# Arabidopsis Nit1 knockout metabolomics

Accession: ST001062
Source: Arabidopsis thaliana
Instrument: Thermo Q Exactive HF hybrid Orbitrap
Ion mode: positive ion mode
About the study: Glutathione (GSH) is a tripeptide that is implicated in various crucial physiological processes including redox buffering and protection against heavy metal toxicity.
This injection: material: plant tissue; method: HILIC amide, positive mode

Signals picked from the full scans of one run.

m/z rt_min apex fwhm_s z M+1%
88.0758 0.08 3.4e6 6 - -
61.0399 0.11 1.4e6 2 - -
88.0758 0.16 3.4e6 3 - -
61.0399 0.16 1.4e6 5 - -
92.0370 0.20 1.1e6 3 1 6
146.0635 0.25 2.0e6 2 - -
88.0758 0.26 3.3e6 2 - -
88.0758 0.30 3.3e6 2 - -
92.0370 0.33 1.2e6 2 - -
61.0399 0.34 1.6e6 4 - -
88.0758 0.36 3.4e6 6 - -
130.1591 0.36 1.6e6 6 - -
100.0758 0.44 8.7e6 3 - -
61.0399 0.45 1.4e6 7 - -
146.0635 0.46 2.0e6 4 - -
88.0758 0.46 3.3e6 4 - -
61.0399 0.48 1.5e6 5 - -
88.0758 0.53 3.4e6 4 - -
92.0370 0.56 1.2e6 4 - -
146.9804 0.56 1.2e6 9 - -
88.0758 0.58 3.4e6 5 - -
61.0399 0.60 1.4e6 2 - -
61.0399 0.64 1.4e6 3 - -
102.1278 0.64 4.2e6 30 - -
61.0399 0.67 1.3e6 2 - -
144.9823 0.67 2.6e6 18 - -
146.0635 0.67 2.1e6 13 - -
92.0370 0.67 1.1e6 2 1 5
146.9804 0.71 1.2e6 16 - -
130.1591 0.71 1.7e6 35 - -
61.0399 0.71 1.4e6 3 - -
163.1329 0.72 2.3e6 26 - -
61.0399 0.75 1.4e6 3 - -
88.0758 0.81 3.3e6 13 - -
118.0652 0.83 1.9e6 15 - -
146.0635 0.83 1.9e6 4 - -
680.4809 0.86 7.1e6 2 1 46
610.1845 0.86 2.0e6 2 1 55
708.5123 0.86 1.2e6 2 1 45
647.4593 0.86 1.1e6 2 1 47
608.5253 0.88 1.7e6 2 1 41
518.3691 0.88 1.4e6 2 1 30
144.9822 0.89 2.3e6 3 - -
376.3060 0.89 1.1e6 2 - -
554.1764 0.89 1.1e6 2 1 48
149.0234 0.89 2.6e6 1 1 13
273.2062 0.89 1.4e6 2 - -
279.1593 0.90 7.4e6 2 1 17
364.2697 0.90 3.5e6 2 1 20
163.1329 0.90 2.0e6 4 - -
347.2430 0.90 1.5e6 2 1 20
205.0861 0.90 1.3e6 2 - -
607.2918 0.91 1.2e6 2 1 42
231.1592 0.91 1.2e6 2 - -
144.9822 0.92 2.1e6 2 - -
227.2007 0.92 1.4e6 2 - -
267.1722 0.92 1.2e6 2 - -
262.1652 0.92 1.2e6 2 - -
245.1385 0.92 1.1e6 2 - -
160.0758 0.93 4.5e6 2 1 11
88.0758 0.93 3.1e6 6 - -
306.3005 0.93 1.3e6 2 1 21
187.1265 0.95 6.5e6 2 - -
228.1960 0.95 5.3e6 2 1 13
244.1909 0.95 3.8e6 2 1 14
235.1477 0.95 2.0e6 2 - -
208.1698 0.95 1.6e6 2 1 8
95.0492 0.95 1.4e6 2 - -
209.1538 0.95 1.3e6 2 1 8
211.1331 0.95 1.3e6 2 1 11
158.1541 0.96 6.0e6 2 1 8
144.9822 0.96 2.7e6 7 - -
202.1439 0.96 1.4e6 2 - -
237.0694 0.96 1.3e6 2 - -
172.1697 0.96 1.2e6 2 - -
146.9804 0.96 1.2e6 12 - -
176.0708 0.96 3.4e6 2 1 11
192.1384 0.96 1.4e6 2 1 13
308.2798 0.96 1.1e6 2 - -
332.2798 0.97 4.6e6 2 1 18
191.1795 0.97 2.0e6 2 1 15
130.0652 0.97 1.9e6 1 - -
183.0781 0.97 1.6e6 2 - -
169.0860 0.97 1.2e6 2 - -
205.0974 0.98 4.0e6 2 1 11
217.1072 0.98 3.3e6 2 1 11
177.1486 0.98 2.6e6 2 - -
234.1338 0.98 1.5e6 2 - -
100.0758 1.00 9.1e6 5 - -
191.0816 1.00 5.3e6 2 1 9
88.0758 1.00 3.1e6 3 - -
146.0635 1.00 1.8e6 12 - -
73.0648 1.00 1.5e6 2 1 9
123.1169 1.00 1.3e6 5 1 10
121.0761 1.00 1.3e6 2 - -
554.5147 1.00 2.0e6 2 1 33
201.0660 1.00 1.5e6 2 - -
163.1329 1.01 8.3e6 2 - -
131.1068 1.01 4.5e6 2 1 8
258.1338 1.01 1.8e6 2 1 13
116.0530 1.01 1.6e6 2 - -
225.9781 1.01 1.3e6 3 - -
247.1542 1.02 5.1e6 2 1 11
264.1808 1.02 4.6e6 2 - -
107.0703 1.02 2.4e6 1 1 2
180.1595 1.03 4.8e6 2 1 9
279.1561 1.03 3.4e6 2 1 14
164.1363 1.03 2.0e6 2 - -
256.0801 1.03 1.6e6 2 - -
272.0542 1.03 1.5e6 2 - -
467.1892 1.04 3.3e6 2 1 26
170.0999 1.04 1.4e6 2 - -
239.1279 1.04 4.1e6 2 1 14
214.1802 1.04 2.8e6 2 1 16
256.1544 1.04 2.4e6 2 1 11
160.0758 1.04 1.8e6 2 - -
204.1420 1.04 1.2e6 1 - -
166.1439 1.05 7.6e6 2 1 7
107.0704 1.05 2.8e6 3 - -
259.1078 1.05 2.2e6 2 1 12
89.0598 1.05 2.2e6 3 - -
265.1404 1.05 1.1e6 2 - -
203.0817 1.05 1.1e6 2 - -
183.1018 1.06 3.4e6 2 1 8
218.1389 1.06 2.0e6 2 1 11
176.0707 1.06 1.8e6 2 - -
216.1418 1.06 1.2e6 2 - -
173.1649 1.07 2.1e6 2 - -
243.9955 1.07 1.9e6 2 - -
200.1648 1.07 1.5e6 2 - -
235.1366 1.07 1.3e6 2 - -
172.0970 1.07 1.6e6 2 - -
142.1228 1.07 1.1e6 3 - -
247.1840 1.08 4.9e6 2 1 14
224.1080 1.08 4.5e6 2 1 10
138.1278 1.08 3.4e6 2 1 10
240.0819 1.08 2.7e6 2 - -
309.2273 1.08 1.4e6 2 - -
128.0529 1.09 3.5e6 2 - -
193.0503 1.09 1.2e6 2 - -
205.0973 1.10 5.3e6 2 1 13
135.1016 1.10 3.3e6 2 - -
71.9904 1.10 3.2e6 1 - -
111.0917 1.10 1.5e6 3 - -
179.0349 1.11 5.2e6 2 1 15
355.0639 1.11 5.1e6 2 - -
223.0935 1.11 2.9e6 3 - -
118.0685 1.11 1.5e6 2 - -
124.1122 1.11 1.3e6 2 - -
98.0602 1.11 1.2e6 3 - -
130.0652 1.11 1.2e6 3 - -
233.1685 1.11 1.2e6 2 - -
200.0176 1.11 1.2e6 2 - -
164.0199 1.12 4.1e6 2 - -
172.1333 1.12 2.7e6 2 1 11
607.2918 1.12 5.7e6 2 1 40
80.0495 1.12 1.4e6 2 - -
92.0370 1.12 1.3e6 5 - -
144.9823 1.13 2.1e6 5 - -
258.0113 1.13 1.7e6 2 - -
111.1169 1.13 1.5e6 2 - -
151.0868 1.13 1.2e6 2 - -
145.0973 1.13 1.1e6 2 - -
159.1130 1.14 2.4e6 2 - -
260.0590 1.15 1.6e6 2 1 11
138.1126 1.16 7.6e6 2 - -
193.1437 1.16 5.9e6 2 1 9
116.0707 1.16 5.7e6 2 1 5
89.0598 1.16 2.5e6 2 - -
210.1703 1.16 1.5e6 2 - -
117.1023 1.16 1.1e6 3 - -
216.1960 1.17 3.2e6 2 - -
103.0755 1.17 3.2e6 2 1 5
177.0946 1.17 1.5e6 3 - -
88.0758 1.17 3.7e6 4 1 6
244.1910 1.17 1.2e6 2 - -
205.1371 1.18 4.2e6 2 - -
182.0612 1.18 1.7e6 2 - -
97.0762 1.18 1.7e6 3 - -
154.1228 1.18 1.5e6 2 - -
195.1241 1.19 5.8e6 2 1 9
96.0808 1.19 2.7e6 2 1 5
161.0788 1.19 2.6e6 2 1 19
130.0864 1.19 2.5e6 2 - -
107.0856 1.19 1.4e6 1 1 8
198.0351 1.19 1.4e6 2 - -
115.0577 1.19 1.2e6 2 - -
177.1056 1.19 1.1e6 2 - -
123.1169 1.20 6.2e6 1 1 10
179.0737 1.20 4.6e6 2 - -
416.0656 1.20 4.6e6 2 - -
88.0758 1.20 4.5e6 3 - -
418.0813 1.20 3.9e6 2 - -
169.1224 1.20 3.5e6 2 1 14
144.9824 1.20 2.4e6 4 - -
283.1519 1.20 1.9e6 1 - -
151.1119 1.20 1.6e6 2 - -
147.0473 1.20 1.4e6 2 - -
299.1257 1.20 1.1e6 1 - -
321.1666 1.21 2.0e6 2 - -
130.1591 1.21 1.7e6 20 - -
218.1211 1.21 1.5e6 2 - -
92.0370 1.21 1.2e6 3 - -
191.1214 1.21 6.7e6 4 1 10
158.0964 1.21 3.1e6 2 - -
145.5780 1.21 1.3e6 2 - -
221.0922 1.22 9.4e6 2 1 16
184.0194 1.22 5.9e6 2 - -
117.0369 1.22 2.0e6 2 - -
85.0107 1.22 1.8e6 2 - -
145.1211 1.22 1.6e6 2 - -
219.1050 1.22 1.4e6 1 - -
143.9516 1.22 1.4e6 2 - -
313.1016 1.22 1.2e6 1 - -
147.0605 1.22 5.5e6 2 - -
63.9982 1.22 2.8e6 3 - -
82.0651 1.22 2.6e6 2 - -
81.0336 1.22 1.8e6 2 - -
65.0059 1.22 1.8e6 2 - -
75.0264 1.22 1.8e6 2 - -
245.1319 1.22 1.5e6 2 - -
148.2220 1.22 1.4e6 2 - -
149.0743 1.24 4.4e6 3 - -
334.0705 1.25 2.2e6 1 - -
175.0867 1.25 3.2e6 2 - -
152.1282 1.26 4.2e6 2 - -
135.1016 1.26 3.6e6 2 - -
160.0758 1.26 2.8e6 2 1 12
157.0836 1.26 1.8e6 2 - -
117.0911 1.26 1.5e6 2 - -
792.5623 1.27 3.0e6 2 1 50
226.1803 1.28 9.0e6 2 1 12
585.4516 1.29 1.9e6 2 1 44
769.4865 1.29 1.3e6 2 1 45
785.4604 1.29 1.1e6 2 1 51
227.1756 1.30 3.7e6 2 1 12
74.0601 1.30 1.1e6 2 - -
104.0707 1.31 2.9e6 3 1 4
236.1139 1.31 2.7e6 2 1 11
102.0551 1.31 1.4e6 3 - -
191.0816 1.31 1.2e6 2 - -
230.1753 1.32 3.0e6 2 1 13
212.1648 1.32 2.0e6 2 1 17
142.0864 1.32 1.9e6 3 1 9
135.0474 1.32 1.3e6 1 - -
400.1241 1.33 9.6e6 2 1 18
200.1282 1.33 1.8e6 2 - -
366.0766 1.34 1.2e6 2 - -
135.0475 1.35 2.8e6 2 1 6
282.0289 1.35 2.4e6 2 - -
264.0296 1.35 2.2e6 2 - -
198.1490 1.35 1.7e6 2 - -
216.1596 1.35 1.6e6 1 - -
237.0872 1.35 8.7e6 2 1 11
193.1259 1.35 8.4e6 2 - -
250.0026 1.35 6.1e6 2 - -
102.0551 1.35 3.9e6 3 1 14
114.0551 1.35 3.3e6 2 - -
221.1208 1.35 2.8e6 1 - -
203.1102 1.35 1.2e6 1 - -
184.1333 1.35 1.1e6 2 - -
180.0690 1.36 7.3e6 2 - -
306.0974 1.36 6.7e6 1 - -
96.0445 1.36 5.7e6 2 - -
142.1228 1.36 4.3e6 2 - -
209.0810 1.36 3.2e6 2 1 8
130.0651 1.36 3.0e6 1 1 9
207.1053 1.36 2.9e6 1 - -
178.0356 1.36 2.4e6 8 1 6
279.1196 1.36 2.3e6 2 - -
98.0601 1.36 2.2e6 3 - -
118.0652 1.36 2.1e6 24 - -
224.0234 1.36 2.0e6 2 - -
252.0182 1.36 1.8e6 2 - -
124.1122 1.36 1.7e6 2 - -
189.0945 1.36 1.6e6 1 - -
153.0911 1.36 1.5e6 2 - -
229.1548 1.36 1.4e6 2 - -
158.0925 1.36 1.4e6 2 - -
152.1070 1.36 1.3e6 2 - -
164.0706 1.36 1.3e6 2 - -
107.0856 1.36 1.2e6 2 - -
125.0962 1.36 1.2e6 2 - -
130.0863 1.36 1.2e6 2 - -
156.1020 1.37 6.1e6 2 - -
321.1480 1.37 4.3e6 2 - -
97.0398 1.37 3.9e6 2 - -
191.0850 1.37 3.3e6 1 - -
174.1126 1.37 3.2e6 2 1 11
219.0766 1.37 2.9e6 2 1 13
154.0975 1.37 2.7e6 2 - -
199.1442 1.37 2.3e6 2 - -
212.0233 1.37 2.2e6 2 - -
132.1020 1.37 2.0e6 2 - -
137.0598 1.37 2.0e6 3 - -
303.1353 1.37 1.5e6 1 - -
266.0339 1.37 1.5e6 2 - -
438.1761 1.37 1.4e6 2 - -
116.0707 1.37 1.4e6 2 - -
128.1070 1.37 1.3e6 2 - -
139.0754 1.37 1.3e6 2 - -
296.0248 1.37 1.2e6 2 - -
333.1336 1.37 1.2e6 2 - -
195.9920 1.37 1.1e6 2 - -
86.0601 1.37 8.8e6 2 - -
573.4883 1.37 4.3e6 2 1 43
130.0500 1.37 2.2e6 2 - -
159.1129 1.37 1.8e6 2 - -
575.5039 1.37 1.7e6 2 1 45
101.0791 1.37 1.5e6 2 - -
610.2133 1.38 6.4e6 2 1 28
760.5126 1.38 6.3e6 2 1 44
571.4725 1.38 6.1e6 2 1 42
762.5277 1.38 4.2e6 2 1 43
229.0708 1.38 3.5e6 2 - -
194.0670 1.38 2.9e6 2 - -
264.1080 1.38 2.6e6 2 - -
549.4882 1.38 2.4e6 2 1 38
579.5352 1.38 2.4e6 2 1 41
593.1868 1.38 2.1e6 2 1 26
192.0768 1.38 2.0e6 2 - -
743.4864 1.38 1.4e6 2 1 39
738.5291 1.38 1.4e6 2 1 45
768.5752 1.38 1.3e6 2 1 39
745.5014 1.38 1.1e6 2 1 38
256.1756 1.39 9.2e6 2 1 11
102.1278 1.39 5.4e6 10 - -
144.9822 1.39 4.6e6 2 - -
207.0654 1.39 4.6e6 2 1 10
212.1494 1.39 3.5e6 2 - -
365.1710 1.39 1.8e6 2 - -
351.1078 1.39 1.1e6 2 1 23
84.0445 1.39 8.7e6 2 1 4
354.0678 1.39 5.6e6 2 1 12
283.1753 1.39 2.9e6 2 1 13
130.1591 1.39 2.5e6 8 1 8
374.1447 1.39 2.3e6 3 1 16
182.0814 1.39 2.1e6 2 1 8
524.1768 1.39 2.1e6 2 1 29
388.2544 1.41 7.1e6 3 1 17
221.0923 1.41 6.7e6 2 1 11
279.1376 1.41 4.0e6 2 1 10
164.0741 1.41 3.5e6 2 - -
149.0745 1.41 2.9e6 2 1 5
261.1269 1.41 1.1e6 2 1 13
432.2807 1.42 3.4e6 3 1 20
89.0710 1.42 8.7e6 2 1 4
191.0816 1.43 8.0e6 2 1 10
168.1232 1.43 6.0e6 2 1 7
88.0758 1.43 3.3e6 2 - -
476.3069 1.44 1.6e6 3 1 21
181.0973 1.44 1.4e6 2 1 9
61.0399 1.44 1.1e6 6 - -
252.0183 1.46 3.6e6 5 1 9
146.0603 1.47 2.2e6 4 1 12
118.0863 1.50 1.9e6 3 1 6
203.1102 1.50 1.6e6 3 1 11
92.0370 1.50 1.1e6 4 - -
130.1591 1.51 1.7e6 30 - -
410.1306 1.51 1.4e6 4 1 19
88.0758 1.53 3.2e6 4 - -
166.0356 1.56 2.4e6 3 1 5
88.0758 1.59 3.1e6 2 - -
116.0707 1.59 1.1e6 8 - -
100.0758 1.60 9.6e6 9 - -
191.0816 1.60 6.2e6 3 1 10
103.9556 1.60 2.5e6 2 1 2
174.1126 1.61 2.3e6 3 1 10
118.0652 1.61 1.8e6 2 - -
103.9556 1.62 5.0e6 2 1 1
121.9662 1.62 3.8e6 2 1 1
195.1229 1.62 1.8e6 6 1 7
470.2024 1.62 1.7e6 4 1 26
123.0553 1.62 1.4e6 3 - -
104.0707 1.63 2.6e6 1 1 6
121.0397 1.63 1.1e6 1 - -
322.0924 1.64 2.0e6 5 1 16
137.0632 1.64 1.2e6 3 1 8
151.0789 1.65 3.5e6 2 1 7
123.0475 1.67 1.2e6 2 - -
121.0397 1.67 6.6e6 7 - -
214.2529 1.69 2.7e6 3 1 14
96.0445 1.70 1.4e6 3 - -
633.2924 1.71 2.0e6 7 1 36
290.0695 1.72 1.8e6 5 1 13
526.2651 1.72 1.2e6 4 1 25
244.1181 1.72 1.1e6 3 1 12
92.0370 1.72 1.1e6 3 - -
116.0707 1.75 1.4e6 9 1 7
146.0635 1.76 3.7e6 2 - -
225.1347 1.76 1.7e6 3 1 9
87.0554 1.77 3.4e6 2 1 3
100.0758 1.79 9.2e6 17 - -
206.1211 1.79 4.2e6 3 1 10
88.0758 1.79 3.4e6 10 - -
87.0554 1.79 3.0e6 4 1 4
232.1196 1.79 1.1e6 13 - -
118.0652 1.80 1.8e6 13 - -
146.0635 1.81 3.7e6 3 - -
387.2016 1.83 1.4e6 4 1 22
